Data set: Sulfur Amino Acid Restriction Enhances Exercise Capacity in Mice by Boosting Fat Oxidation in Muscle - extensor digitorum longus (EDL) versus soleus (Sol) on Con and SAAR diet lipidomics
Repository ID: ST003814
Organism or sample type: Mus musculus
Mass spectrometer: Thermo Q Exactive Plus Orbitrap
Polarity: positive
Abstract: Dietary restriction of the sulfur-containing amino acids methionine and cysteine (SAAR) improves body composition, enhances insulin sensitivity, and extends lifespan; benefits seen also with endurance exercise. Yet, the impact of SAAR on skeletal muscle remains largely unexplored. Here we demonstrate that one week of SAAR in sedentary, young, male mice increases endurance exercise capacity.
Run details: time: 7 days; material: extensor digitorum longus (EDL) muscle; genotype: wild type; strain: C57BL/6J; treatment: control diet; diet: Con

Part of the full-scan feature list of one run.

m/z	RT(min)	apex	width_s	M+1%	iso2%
667.662	17.32	2.6e5	148	-	-
806.688	17.32	2.6e5	24	-	-
752.642	17.32	2.2e5	6	-	-
383.316	17.32	2.1e5	14	-	-
837.616	17.34	9.5e5	10	52	-
924.722	17.34	9.4e5	10	58	-
898.727	17.34	7.6e5	17	65	-
938.737	17.34	5.0e5	11	67	-
910.705	17.34	3.9e5	8	53	-
954.731	17.34	3.8e5	8	53	-
854.642	17.34	2.8e5	8	61	-
625.588	17.36	2.3e5	144	-	-
846.661	17.39	2.0e6	13	58	25
692.583	17.39	1.2e6	13	46	-
668.583	17.39	1.2e6	11	47	-
890.745	17.39	8.3e5	15	55	-
972.823	17.39	4.4e5	18	74	-
910.750	17.39	2.6e5	24	69	-
939.768	17.39	2.2e5	15	-	-
830.664	17.41	1.9e6	11	52	15
948.787	17.41	1.2e6	20	63	26
950.745	17.41	5.0e5	27	62	-
810.718	17.41	3.5e5	25	57	-
711.553	17.41	3.5e5	10	42	-
565.603	17.41	2.4e5	8	-	-
965.784	17.41	2.3e5	18	-	-
598.541	17.41	2.3e5	7	-	-
835.604	17.41	2.0e5	17	-	-
788.677	17.43	1.4e6	11	59	-
887.754	17.43	8.2e5	25	-	-
790.691	17.43	7.3e5	8	55	-
734.630	17.43	6.7e5	10	47	-
574.462	17.43	6.4e5	28	44	-
860.678	17.43	2.8e5	21	67	-
778.656	17.43	2.3e5	8	-	-
638.645	17.43	2.1e5	17	-	-
956.792	17.46	9.5e5	14	64	-
934.805	17.46	8.9e5	20	56	-
490.462	17.46	3.7e5	7	-	-
933.716	17.48	8.9e5	13	62	22
948.823	17.48	7.6e5	13	72	20
748.791	17.48	4.7e5	10	55	-
998.839	17.48	3.0e5	13	-	-
893.723	17.48	3.0e5	18	64	-
978.835	17.48	2.2e5	8	-	-
846.731	17.48	2.0e5	47	-	-
836.735	17.50	1.1e6	28	-	-
883.701	17.50	1.1e6	13	53	-
590.494	17.50	8.6e5	29	44	-
916.761	17.50	6.3e5	14	69	-
843.708	17.50	4.2e5	13	51	-
832.701	17.50	3.6e5	22	50	-
976.761	17.50	2.9e5	32	75	-
670.542	17.50	2.9e5	8	-	-
501.431	17.50	2.7e5	8	-	-
568.567	17.50	2.4e5	29	-	-
905.909	17.50	2.3e5	78	-	-
632.634	17.53	2.0e6	10	41	-
737.750	17.53	5.5e5	8	-	-
313.274	17.53	5.4e5	11	-	-
583.567	17.53	3.3e5	6	-	-
827.714	17.53	3.2e5	18	77	-
767.444	17.53	3.1e5	13	-	-
672.627	17.53	2.9e5	7	-	-
723.734	17.53	2.9e5	6	-	-
751.766	17.53	2.8e5	8	-	-
802.694	17.55	3.8e5	11	52	-
738.505	17.55	3.8e5	7	-	-
790.704	17.55	3.6e5	15	-	-
814.692	17.55	2.7e5	10	78	-
768.517	17.55	2.7e5	6	-	-
724.489	17.57	1.6e6	10	54	-
623.369	17.57	1.1e6	8	39	-
682.430	17.57	5.3e5	8	-	-
341.305	17.57	3.6e5	14	-	-
463.451	17.57	3.2e5	8	-	-
511.243	17.57	2.0e5	6	-	-
886.727	17.60	8.3e5	11	66	-
712.645	17.60	7.2e5	10	-	-
858.719	17.60	6.5e5	20	59	-
913.770	17.60	6.0e5	22	-	-
648.608	17.60	5.3e5	8	47	-
563.577	17.60	5.0e5	17	40	-
740.678	17.60	3.0e5	7	-	-
976.818	17.60	2.8e5	20	78	-
613.272	17.60	2.7e5	197	-	-
724.681	17.60	2.5e5	7	-	-
587.466	17.60	2.3e5	8	-	-
726.661	17.62	8.8e5	10	51	-
824.656	17.62	6.4e5	10	59	-
288.289	17.62	5.6e5	283	-	-
647.559	17.62	3.5e5	8	-	-
908.735	17.62	2.5e5	25	-	-
321.315	17.62	2.3e5	190	-	-
974.839	17.64	1.3e6	13	68	-
588.478	17.64	1.2e6	18	48	-
869.724	17.64	7.6e5	14	57	21
580.603	17.64	4.5e5	21	47	-
908.779	17.64	3.4e5	22	-	-
876.766	17.64	3.0e5	24	62	-
866.746	17.64	2.8e5	14	72	-
946.809	17.64	2.7e5	17	74	-
925.690	17.64	2.3e5	10	-	-
834.718	17.67	5.7e5	61	60	-
791.500	17.67	4.3e5	10	-	-
838.750	17.69	1.7e6	20	60	-
766.693	17.69	1.3e6	10	50	-
952.761	17.69	1.2e6	34	68	-
710.630	17.69	7.4e5	7	50	-
687.554	17.69	4.0e5	8	-	-
570.444	17.69	3.3e5	7	-	-
549.488	17.69	3.2e5	13	-	-
867.707	17.69	2.7e5	13	-	-
754.657	17.69	2.7e5	7	-	-
954.811	17.69	2.4e5	11	-	-
652.661	17.69	2.4e5	13	-	-
383.316	17.69	2.3e5	10	-	-
724.646	17.69	2.1e5	7	-	-
945.791	17.69	2.0e5	15	-	-
854.747	17.71	8.7e5	13	-	-
594.619	17.71	3.9e5	31	-	-
409.331	17.71	3.6e5	13	-	-
651.685	17.71	2.4e5	32	-	-
577.520	17.71	2.2e5	8	-	-
892.761	17.74	9.9e5	13	56	-
756.614	17.74	5.5e5	8	41	-
591.396	17.74	2.8e5	8	-	-
464.374	17.76	1.3e6	217	-	-
577.592	17.76	4.2e5	24	52	-
902.780	17.76	2.6e5	18	-	-
972.825	17.76	2.2e5	13	-	-
884.735	17.78	9.7e5	18	57	-
529.462	17.78	8.9e5	11	37	-
800.655	17.78	7.1e5	7	60	-
826.672	17.78	6.2e5	7	73	-
895.740	17.78	6.1e5	15	60	-
946.844	17.78	5.8e5	66	73	-
772.624	17.78	4.0e5	7	-	-
966.814	17.78	2.3e5	13	-	-
727.566	17.81	1.8e6	10	57	13
863.538	17.81	1.4e6	11	46	-
792.709	17.81	1.2e6	10	43	-
736.646	17.81	9.2e5	7	54	-
575.504	17.81	3.9e5	22	-	-
664.661	17.81	3.7e5	13	-	-
749.548	17.81	3.0e5	8	-	-
792.606	17.81	2.7e5	27	-	-
780.672	17.81	2.7e5	7	-	-
750.661	17.81	2.3e5	7	-	-
786.415	17.83	5.4e5	13	48	-
713.569	17.83	4.3e5	10	43	-
758.630	17.83	4.1e5	18	53	-
699.596	17.83	4.1e5	10	-	-
300.232	17.83	3.7e5	17	-	-
847.739	17.83	2.9e5	22	-	-
255.211	17.83	2.6e5	24	-	-
937.827	17.83	2.1e5	17	-	-
918.776	17.85	1.3e6	13	59	-
978.777	17.85	5.6e5	33	79	-
786.653	17.85	5.3e5	8	50	-
784.459	17.85	4.4e5	10	-	-
699.549	17.85	4.3e5	7	43	-
800.670	17.85	3.7e5	7	-	-
950.839	17.85	2.8e5	14	85	-
914.782	17.88	1.9e6	21	67	-
900.743	17.88	1.3e6	11	56	-
819.626	17.88	1.2e6	10	53	17
885.716	17.88	6.2e5	11	-	-
670.599	17.88	5.1e5	8	39	-
829.728	17.88	2.2e5	10	-	-
910.750	17.90	1.2e6	15	59	-
369.352	17.90	2.0e5	14	-	-
962.838	17.92	1.6e6	18	61	23
602.494	17.92	1.2e6	20	47	-
804.707	17.92	9.8e5	11	58	-
816.707	17.92	8.7e5	10	48	-
762.661	17.92	3.3e5	8	66	-
960.858	17.92	2.3e5	7	-	-
739.585	17.92	2.1e5	6	-	-
696.614	17.95	1.9e6	10	46	-
956.791	17.95	1.1e6	27	61	-
843.707	17.95	4.3e5	13	-	-
522.561	17.95	3.0e5	8	-	-
314.248	17.95	2.7e5	24	-	-
601.520	17.95	2.2e5	46	-	-
628.588	17.95	2.1e5	6	-	-
860.734	17.97	1.6e6	21	57	-
271.242	17.97	1.1e6	39	20	-
976.855	17.97	8.6e5	13	65	22
871.740	17.97	6.6e5	13	62	-
930.812	17.97	3.1e5	18	-	-
948.824	17.97	2.7e5	11	89	-
944.793	17.97	2.7e5	25	67	-
746.630	17.99	6.3e5	11	49	-
855.747	17.99	5.8e5	32	61	-
702.649	17.99	4.8e5	35	-	-
936.816	17.99	4.0e5	29	-	-
784.646	17.99	3.9e5	22	59	-
962.679	17.99	3.1e5	8	65	-
892.907	17.99	2.7e5	21	71	-
